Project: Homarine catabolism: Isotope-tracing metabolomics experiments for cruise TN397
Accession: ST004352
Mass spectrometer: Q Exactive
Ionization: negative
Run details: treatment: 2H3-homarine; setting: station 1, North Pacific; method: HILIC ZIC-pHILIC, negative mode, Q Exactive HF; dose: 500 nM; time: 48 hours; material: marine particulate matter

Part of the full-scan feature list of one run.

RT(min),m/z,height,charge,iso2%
20.02,61.0027,9.9e4,-,-
20.02,115.0138,7.0e4,-,-
20.02,115.0045,3.9e4,-,-
20.02,89.9797,3.8e4,-,-
20.04,61.0271,7.9e4,-,-
20.04,171.1383,5.2e4,-,-
20.05,263.9118,5.1e4,-,-
20.07,216.0888,9.8e4,-,-
20.07,204.0886,5.6e4,-,-
20.07,141.0659,4.6e4,-,-
20.07,122.0237,4.6e4,-,-
20.07,117.0910,4.5e4,-,-
20.07,119.0352,4.2e4,-,-
20.07,84.0443,4.1e4,-,-
20.07,177.0411,4.0e4,-,-
20.07,108.0443,3.9e4,-,-
20.07,180.0773,3.8e4,-,-
20.07,122.0713,3.6e4,-,-
20.09,86.0236,4.0e5,-,-
20.09,125.0346,2.0e5,-,-
20.09,88.0393,5.6e4,-,-
20.09,80.0242,4.7e4,-,-
20.10,124.0506,2.9e5,-,-
20.10,199.0620,3.9e4,-,-
20.10,217.0727,3.5e4,-,-
20.13,61.0174,4.1e5,-,-
20.13,158.0352,5.5e4,-,-
20.13,205.1593,4.3e4,-,-
20.13,256.9465,3.9e4,-,-
20.13,226.8799,3.9e4,-,-
20.15,211.9121,4.4e4,-,-
20.15,212.2358,4.2e4,-,-
20.16,137.0710,3.5e4,-,-
20.18,61.0430,5.0e4,-,-
20.18,203.0569,3.7e4,-,-
20.19,207.9528,4.7e4,-,-
20.19,215.0093,4.1e4,-,-
20.21,210.0782,6.3e4,-,-
20.21,169.0512,4.3e4,-,-
20.21,167.0568,3.9e4,-,-
